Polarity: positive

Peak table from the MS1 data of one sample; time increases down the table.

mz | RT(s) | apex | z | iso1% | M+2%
117.934 | 6 | 2.2e1 | - | - | -
130.970 | 7 | 3.6e1 | - | - | -
145.932 | 10 | 2.3e1 | - | - | -
186.957 | 11 | 2.5e1 | - | - | -
143.959 | 18 | 2.4e1 | - | - | -
117.938 | 19 | 2.5e1 | - | - | -
117.935 | 32 | 2.4e1 | - | - | -
146.165 | 41 | 3.5e1 | - | - | -
525.904 | 42 | 8.3e1 | - | - | -
297.942 | 42 | 3.4e1 | - | - | -
524.902 | 43 | 9.6e1 | - | - | -
270.945 | 43 | 9.3e1 | - | - | -
613.877 | 43 | 8.6e1 | - | - | -
614.862 | 43 | 8.6e1 | - | - | -
610.885 | 43 | 8.1e1 | - | - | -
611.888 | 43 | 7.8e1 | - | - | -
481.851 | 43 | 6.2e1 | - | - | -
483.853 | 43 | 5.9e1 | - | - | -
869.834 | 43 | 5.8e1 | - | - | -
443.869 | 43 | 5.8e1 | - | - | -
256.939 | 43 | 5.7e1 | - | - | -
327.895 | 43 | 5.2e1 | - | - | -
786.803 | 43 | 4.5e1 | 1 | 70 | -
675.812 | 43 | 4.3e1 | - | - | -
243.016 | 43 | 4.3e1 | - | - | -
616.862 | 43 | 4.2e1 | - | - | -
110.317 | 43 | 4.2e1 | - | - | -
646.827 | 43 | 3.8e1 | - | - | -
726.868 | 43 | 3.8e1 | - | - | -
153.035 | 43 | 3.7e1 | - | - | -
872.798 | 43 | 3.6e1 | - | - | -
152.039 | 43 | 3.5e1 | - | - | -
758.824 | 43 | 3.4e1 | - | - | -
567.848 | 43 | 3.4e1 | - | - | -
752.866 | 43 | 3.3e1 | - | - | -
704.790 | 43 | 3.1e1 | - | - | -
132.998 | 43 | 2.9e1 | - | - | -
446.824 | 43 | 2.9e1 | - | - | -
222.907 | 43 | 2.6e1 | - | - | -
227.987 | 43 | 2.5e1 | - | - | -
839.833 | 43 | 2.2e1 | - | - | -
526.900 | 43 | 9.2e1 | - | - | -
296.941 | 43 | 7.9e1 | - | - | -
441.874 | 43 | 7.5e1 | - | - | -
215.915 | 43 | 7.3e1 | - | - | -
244.869 | 43 | 6.0e1 | - | - | -
557.857 | 43 | 5.9e1 | - | - | -
615.860 | 43 | 5.7e1 | - | - | -
496.904 | 43 | 5.4e1 | - | - | -
100.025 | 43 | 5.3e1 | - | - | -
442.869 | 43 | 5.2e1 | - | - | -
226.987 | 43 | 4.9e1 | - | - | -
583.889 | 43 | 4.1e1 | - | - | -
263.932 | 43 | 3.8e1 | - | - | -
367.876 | 43 | 3.8e1 | - | - | -
117.947 | 43 | 3.5e1 | - | - | -
116.987 | 43 | 3.2e1 | - | - | -
354.928 | 43 | 3.1e1 | - | - | -
123.041 | 43 | 3.0e1 | - | - | -
900.778 | 43 | 3.0e1 | - | - | -
570.841 | 43 | 2.7e1 | - | - | -
536.879 | 43 | 2.5e1 | - | - | -
530.853 | 43 | 2.4e1 | - | - | -
412.920 | 44 | 8.5e1 | - | - | -
703.777 | 44 | 4.8e1 | - | - | -
451.902 | 44 | 4.6e1 | - | - | -
783.806 | 44 | 3.4e1 | - | - | -
105.005 | 44 | 2.9e1 | - | - | -
368.876 | 44 | 2.8e1 | - | - | -
699.857 | 44 | 2.2e1 | - | - | -
411.918 | 44 | 6.4e1 | - | - | -
276.872 | 46 | 8.2e1 | - | - | -
610.716 | 46 | 7.8e1 | - | - | -
358.837 | 47 | 7.3e1 | - | - | -
210.883 | 48 | 5.1e1 | - | - | -
932.479 | 48 | 5.7e1 | - | - | -
1266.332 | 48 | 5.5e1 | - | - | -
105.111 | 50 | 9.8e1 | - | - | -
484.703 | 50 | 8.5e1 | - | - | -
486.703 | 50 | 3.9e1 | - | - | -
446.756 | 51 | 9.4e1 | - | - | -
472.864 | 51 | 7.0e1 | - | - | -
120.065 | 51 | 6.9e1 | - | - | -
223.972 | 51 | 5.7e1 | - | - | -
304.152 | 51 | 3.1e1 | - | - | -
312.814 | 51 | 3.0e1 | - | - | -
131.053 | 51 | 8.9e1 | - | - | -
456.896 | 51 | 2.7e1 | - | - | -
247.058 | 52 | 3.1e1 | - | - | -
159.076 | 52 | 7.0e1 | - | - | -
249.038 | 53 | 8.8e1 | - | - | -
432.166 | 55 | 9.4e1 | - | - | -
652.230 | 55 | 9.4e1 | - | - | -
271.081 | 55 | 6.7e1 | - | - | -
111.044 | 55 | 5.6e1 | - | - | -
115.037 | 55 | 4.3e1 | - | - | -
136.062 | 56 | 9.3e1 | - | - | -
514.127 | 56 | 6.3e1 | - | - | -
152.057 | 56 | 5.9e1 | - | - | -
1027.357 | 56 | 5.8e1 | - | - | -
109.029 | 56 | 5.8e1 | - | - | -
677.181 | 56 | 5.3e1 | - | - | -
1049.312 | 56 | 5.1e1 | - | - | -
1190.410 | 56 | 2.9e1 | - | - | -
1032.309 | 56 | 6.5e1 | - | - | -
820.252 | 56 | 4.7e1 | - | - | -
638.210 | 56 | 4.6e1 | - | - | -
146.092 | 56 | 4.4e1 | - | - | -
1578.987 | 57 | 8.5e1 | - | - | -
696.213 | 57 | 7.9e1 | 2 | 79 | -
1409.442 | 57 | 7.7e1 | - | - | -
1407.930 | 57 | 6.2e1 | - | - | -
613.163 | 57 | 6.1e1 | - | - | -
1921.600 | 57 | 5.8e1 | - | - | -
867.777 | 57 | 5.8e1 | - | - | -
883.239 | 57 | 4.8e1 | - | - | -
886.265 | 57 | 4.2e1 | - | - | -
322.082 | 57 | 3.7e1 | - | - | -
382.830 | 57 | 3.7e1 | - | - | -
558.087 | 57 | 3.6e1 | - | - | -
673.171 | 57 | 3.4e1 | - | - | -
1571.489 | 57 | 3.4e1 | - | - | -
451.050 | 57 | 3.4e1 | - | - | -
712.692 | 57 | 2.9e1 | - | - | -
229.155 | 57 | 7.6e1 | - | - | -
381.645 | 57 | 7.3e1 | - | - | -
739.152 | 57 | 7.0e1 | - | - | -
381.545 | 57 | 5.9e1 | - | - | -
475.175 | 57 | 4.8e1 | - | - | -
541.132 | 57 | 4.4e1 | - | - | -
525.657 | 57 | 4.4e1 | - | - | -
106.050 | 57 | 4.2e1 | - | - | -
133.061 | 58 | 4.1e1 | - | - | -
1123.241 | 58 | 2.1e1 | - | - | -
1581.306 | 58 | 5.7e1 | - | - | -
1140.256 | 58 | 4.2e1 | - | - | -
1185.262 | 58 | 3.2e1 | - | - | -
585.103 | 59 | 7.1e1 | - | - | -
1239.193 | 59 | 6.5e1 | 1 | 53 | -
805.178 | 59 | 6.3e1 | - | - | -
1202.235 | 59 | 6.1e1 | - | - | -
799.131 | 59 | 6.0e1 | 1 | 42 | -
519.000 | 59 | 4.5e1 | - | - | -
499.115 | 59 | 3.6e1 | - | - | -
264.017 | 59 | 3.6e1 | - | - | -
874.074 | 59 | 3.3e1 | - | - | -
169.012 | 59 | 2.9e1 | - | - | -
1204.243 | 59 | 2.2e1 | - | - | -
247.042 | 59 | 7.9e1 | - | - | -
455.013 | 59 | 6.6e1 | - | - | -
280.946 | 59 | 5.0e1 | - | - | -
244.993 | 59 | 4.2e1 | - | - | -
477.156 | 59 | 2.8e1 | - | - | -
499.107 | 60 | 3.5e1 | - | - | -
775.123 | 60 | 2.9e1 | - | - | -
175.118 | 60 | 4.8e1 | - | - | -
798.138 | 60 | 3.5e1 | - | - | -
305.137 | 60 | 2.5e1 | - | - | -
781.153 | 60 | 2.2e1 | - | - | -
806.179 | 61 | 3.0e1 | - | - | -
477.167 | 61 | 2.6e1 | - | - | -
776.117 | 61 | 5.0e1 | 1 | 63 | 39
509.031 | 61 | 2.6e1 | - | - | -
839.143 | 62 | 2.2e1 | - | - | -
279.046 | 63 | 4.6e1 | - | - | -
836.118 | 63 | 4.1e1 | - | - | -
738.152 | 63 | 8.6e1 | - | - | -
396.036 | 63 | 6.7e1 | 1 | 37 | -
837.130 | 63 | 6.0e1 | - | - | -
1527.372 | 63 | 2.1e1 | - | - | -
275.992 | 64 | 6.8e1 | - | - | -
576.099 | 64 | 4.6e1 | - | - | -
145.050 | 64 | 3.8e1 | - | - | -
414.047 | 64 | 2.8e1 | - | - | -
265.013 | 64 | 2.9e1 | - | - | -
261.043 | 65 | 4.9e1 | - | - | -
123.049 | 65 | 2.9e1 | - | - | -
230.989 | 65 | 2.5e1 | - | - | -
230.993 | 65 | 2.5e1 | - | - | -
495.016 | 66 | 3.6e1 | - | - | -
247.043 | 67 | 5.9e1 | - | - | -
489.193 | 67 | 3.3e1 | - | - | -
738.137 | 67 | 3.1e1 | - | - | -
531.058 | 67 | 2.5e1 | - | - | -
463.062 | 68 | 3.1e1 | - | - | -
123.046 | 68 | 2.7e1 | - | - | -
275.988 | 69 | 4.3e1 | - | - | -
322.971 | 69 | 2.3e1 | - | - | -
277.973 | 69 | 3.1e1 | - | - | -
264.022 | 70 | 2.6e1 | - | - | -
139.040 | 70 | 2.3e1 | - | - | -
123.044 | 71 | 4.0e1 | - | - | -
859.134 | 71 | 2.2e1 | - | - | -
397.045 | 72 | 2.2e1 | - | - | -
543.126 | 73 | 7.9e1 | - | - | -
396.038 | 73 | 4.5e1 | - | - | -
150.059 | 73 | 2.9e1 | - | - | -
139.032 | 73 | 2.3e1 | - | - | -
837.132 | 73 | 2.2e1 | - | - | -
495.021 | 74 | 3.7e1 | - | - | -
325.047 | 74 | 7.0e1 | - | - | -
123.048 | 75 | 3.0e1 | - | - | -
396.029 | 76 | 5.8e1 | - | - | -
150.061 | 76 | 3.0e1 | - | - | -
157.015 | 77 | 3.0e1 | - | - | -
245.115 | 77 | 2.4e1 | - | - | -
366.112 | 77 | 2.3e1 | - | - | -
305.995 | 77 | 2.1e1 | - | - | -
738.147 | 78 | 3.0e1 | - | - | -
490.174 | 78 | 2.9e1 | - | - | -
174.074 | 78 | 2.5e1 | - | - | -
514.124 | 78 | 8.3e1 | - | - | -
145.050 | 78 | 2.4e1 | - | - | -
152.058 | 79 | 7.5e1 | - | - | -
386.028 | 80 | 4.0e1 | - | - | -
136.061 | 80 | 8.8e1 | - | - | -
146.092 | 80 | 7.5e1 | - | - | -
112.048 | 80 | 3.2e1 | - | - | -
124.040 | 81 | 6.0e1 | - | - | -
130.052 | 81 | 5.9e1 | - | - | -
189.040 | 81 | 2.6e1 | - | - | -
185.008 | 82 | 7.6e1 | - | - | -
382.084 | 83 | 5.5e1 | - | - | -
492.174 | 84 | 3.2e1 | - | - | -
104.053 | 85 | 5.0e1 | - | - | -
151.060 | 85 | 2.7e1 | - | - | -
134.042 | 86 | 2.6e1 | - | - | -
141.957 | 86 | 2.2e1 | - | - | -
348.072 | 87 | 6.5e1 | - | - | -
227.019 | 89 | 8.9e1 | - | - | -
449.969 | 89 | 4.1e1 | - | - | -
462.972 | 90 | 3.6e1 | 1 | 39 | -
222.063 | 90 | 3.4e1 | 1 | 26 | -
165.055 | 90 | 7.6e1 | - | - | -
450.988 | 90 | 5.3e1 | - | - | -
113.025 | 90 | 5.3e1 | - | - | -
125.023 | 90 | 4.9e1 | - | - | -
405.980 | 90 | 3.8e1 | - | - | -
141.016 | 90 | 3.4e1 | - | - | -
123.005 | 90 | 2.3e1 | - | - | -
277.037 | 91 | 5.2e1 | - | - | -
452.989 | 91 | 2.4e1 | - | - | -
230.989 | 91 | 5.4e1 | - | - | -
589.065 | 91 | 5.0e1 | - | - | -
261.057 | 91 | 4.7e1 | - | - | -
440.976 | 91 | 4.3e1 | - | - | -
247.132 | 91 | 3.9e1 | - | - | -
189.123 | 91 | 3.7e1 | - | - | -
175.026 | 91 | 2.8e1 | - | - | -
588.060 | 91 | 2.7e1 | - | - | -
215.016 | 92 | 9.6e1 | - | - | -
157.013 | 92 | 7.0e1 | - | - | -
111.007 | 92 | 6.7e1 | - | - | -
187.108 | 92 | 2.5e1 | - | - | -
406.145 | 92 | 3.9e1 | - | - | -
409.018 | 92 | 2.9e1 | - | - | -
338.088 | 93 | 3.5e1 | - | - | -
544.067 | 93 | 3.2e1 | - | - | -
263.960 | 93 | 2.5e1 | - | - | -
201.954 | 93 | 2.4e1 | - | - | -
673.179 | 93 | 6.3e1 | - | - | -
365.107 | 93 | 6.0e1 | - | - | -
348.071 | 93 | 3.8e1 | - | - | -
256.128 | 98 | 3.2e1 | - | - | -
275.996 | 99 | 2.6e1 | - | - | -
130.968 | 100 | 2.5e1 | - | - | -
365.109 | 103 | 4.5e1 | - | - | -
170.082 | 103 | 2.6e1 | - | - | -
158.962 | 104 | 3.6e1 | - | - | -
348.067 | 107 | 4.1e1 | - | - | -
166.059 | 109 | 5.9e1 | - | - | -
121.064 | 109 | 3.1e1 | - | - | -
338.097 | 109 | 2.2e1 | - | - | -
696.079 | 110 | 5.6e1 | - | - | -
141.960 | 110 | 3.5e1 | - | - | -
190.070 | 110 | 3.4e1 | - | - | -
172.061 | 110 | 3.0e1 | - | - | -
333.136 | 110 | 5.0e1 | - | - | -
816.276 | 110 | 4.2e1 | - | - | -
331.056 | 110 | 3.2e1 | - | - | -
148.058 | 110 | 2.5e1 | - | - | -
416.010 | 111 | 3.6e1 | - | - | -
289.974 | 113 | 7.0e1 | - | - | -
205.035 | 113 | 4.0e1 | - | - | -
524.195 | 113 | 7.0e1 | - | - | -
667.073 | 113 | 3.5e1 | 1 | 52 | 29
381.079 | 113 | 3.3e1 | - | - | -
189.955 | 113 | 3.0e1 | - | - | -
205.119 | 113 | 2.8e1 | - | - | -
355.074 | 114 | 9.0e1 | 1 | 25 | -
538.125 | 114 | 5.8e1 | 1 | 26 | -
119.048 | 114 | 5.3e1 | - | - | -
275.558 | 114 | 3.2e1 | - | - | -
275.015 | 114 | 3.1e1 | - | - | -
407.998 | 114 | 9.7e1 | - | - | -
152.057 | 114 | 9.0e1 | - | - | -
241.155 | 115 | 8.2e1 | - | - | -
260.156 | 115 | 2.8e1 | - | - | -
213.122 | 115 | 2.6e1 | - | - | -
159.029 | 115 | 2.4e1 | - | - | -
247.130 | 115 | 6.7e1 | - | - | -
233.151 | 115 | 3.8e1 | - | - | -
219.054 | 115 | 2.3e1 | - | - | -
188.053 | 116 | 3.6e1 | - | - | -
365.105 | 116 | 2.2e1 | - | - | -
142.050 | 116 | 4.9e1 | - | - | -
189.123 | 116 | 3.5e1 | - | - | -
158.963 | 118 | 3.3e1 | - | - | -
268.585 | 119 | 3.4e1 | - | - | -
121.065 | 119 | 2.8e1 | - | - | -
241.157 | 120 | 5.6e1 | - | - | -
219.132 | 120 | 3.9e1 | - | - | -
916.314 | 120 | 2.6e1 | - | - | -
233.150 | 121 | 3.9e1 | - | - | -
116.070 | 122 | 4.3e1 | - | - | -
474.216 | 123 | 3.6e1 | - | - | -
258.145 | 123 | 3.3e1 | - | - | -
288.202 | 123 | 2.4e1 | - | - | -
133.104 | 123 | 7.7e1 | - | - | -
186.079 | 125 | 2.6e1 | - | - | -
241.155 | 125 | 3.6e1 | - | - | -
128.951 | 126 | 3.1e1 | - | - | -
260.158 | 126 | 2.2e1 | - | - | -
184.059 | 127 | 5.0e1 | - | - | -
246.144 | 127 | 3.5e1 | - | - | -
307.069 | 129 | 2.5e1 | - | - | -
275.110 | 129 | 3.2e1 | - | - | -
464.082 | 130 | 9.7e1 | 1 | 19 | -
478.111 | 130 | 6.9e1 | - | - | -
132.104 | 131 | 2.6e1 | - | - | -
481.106 | 132 | 3.7e1 | - | - | -
568.136 | 132 | 3.4e1 | - | - | -
158.962 | 132 | 5.6e1 | - | - | -
141.960 | 132 | 4.3e1 | - | - | -
221.093 | 132 | 2.6e1 | - | - | -
128.952 | 134 | 3.3e1 | - | - | -
269.112 | 134 | 3.8e1 | - | - | -
275.107 | 135 | 6.2e1 | - | - | -
275.109 | 136 | 7.2e1 | - | - | -
160.077 | 136 | 5.4e1 | - | - | -
296.127 | 136 | 3.6e1 | - | - | -
306.035 | 136 | 2.5e1 | - | - | -
489.244 | 136 | 2.4e1 | - | - | -
239.102 | 137 | 2.9e1 | - | - | -
538.125 | 139 | 7.8e1 | - | - | -
325.094 | 139 | 2.9e1 | - | - | -
346.200 | 140 | 2.8e1 | - | - | -
286.142 | 141 | 3.6e1 | - | - | -
179.049 | 143 | 3.8e1 | - | - | -
271.078 | 143 | 2.2e1 | - | - | -
217.156 | 144 | 8.2e1 | - | - | -
321.093 | 145 | 4.4e1 | - | - | -
328.198 | 145 | 4.4e1 | - | - | -
535.128 | 145 | 4.1e1 | - | - | -
130.969 | 146 | 3.6e1 | - | - | -
376.173 | 146 | 3.4e1 | - | - | -
169.052 | 147 | 3.4e1 | - | - | -
130.967 | 148 | 3.8e1 | - | - | -
138.055 | 148 | 2.5e1 | - | - | -
158.961 | 149 | 6.0e1 | - | - | -
215.143 | 149 | 3.5e1 | - | - | -
286.178 | 150 | 3.7e1 | - | - | -
116.072 | 150 | 3.4e1 | - | - | -
171.023 | 151 | 4.7e1 | - | - | -
247.962 | 151 | 3.7e1 | - | - | -
534.209 | 153 | 3.1e1 | - | - | -
131.049 | 153 | 7.1e1 | - | - | -
149.061 | 153 | 4.5e1 | - | - | -
107.047 | 153 | 2.9e1 | - | - | -
452.170 | 154 | 3.0e1 | - | - | -
379.159 | 155 | 7.4e1 | - | - | -
137.060 | 155 | 6.0e1 | - | - | -
745.376 | 155 | 5.2e1 | 1 | 39 | -
179.070 | 155 | 4.6e1 | - | - | -
344.083 | 155 | 3.9e1 | - | - | -
434.159 | 156 | 5.9e1 | - | - | -
338.101 | 157 | 4.5e1 | - | - | -
332.180 | 157 | 3.5e1 | - | - | -
128.953 | 158 | 3.7e1 | - | - | -
422.153 | 158 | 3.3e1 | - | - | -
404.144 | 159 | 7.7e1 | 1 | 22 | -
308.090 | 159 | 6.1e1 | - | - | -
155.035 | 159 | 3.4e1 | - | - | -
169.050 | 159 | 3.4e1 | - | - | -
203.138 | 160 | 9.5e1 | - | - | -
217.105 | 160 | 5.7e1 | - | - | -
382.168 | 160 | 5.6e1 | - | - | -
227.099 | 160 | 3.5e1 | - | - | -
137.023 | 160 | 2.2e1 | - | - | -
281.149 | 160 | 9.7e1 | - | - | -
261.042 | 160 | 3.7e1 | - | - | -
202.111 | 163 | 5.8e1 | - | - | -
422.160 | 163 | 5.3e1 | - | - | -
141.962 | 163 | 3.0e1 | - | - | -
304.180 | 163 | 2.3e1 | - | - | -
308.091 | 163 | 8.7e1 | 1 | 15 | -
221.124 | 163 | 6.7e1 | - | - | -
132.100 | 164 | 2.2e1 | - | - | -
279.132 | 164 | 5.2e1 | - | - | -
128.950 | 164 | 3.1e1 | - | - | -
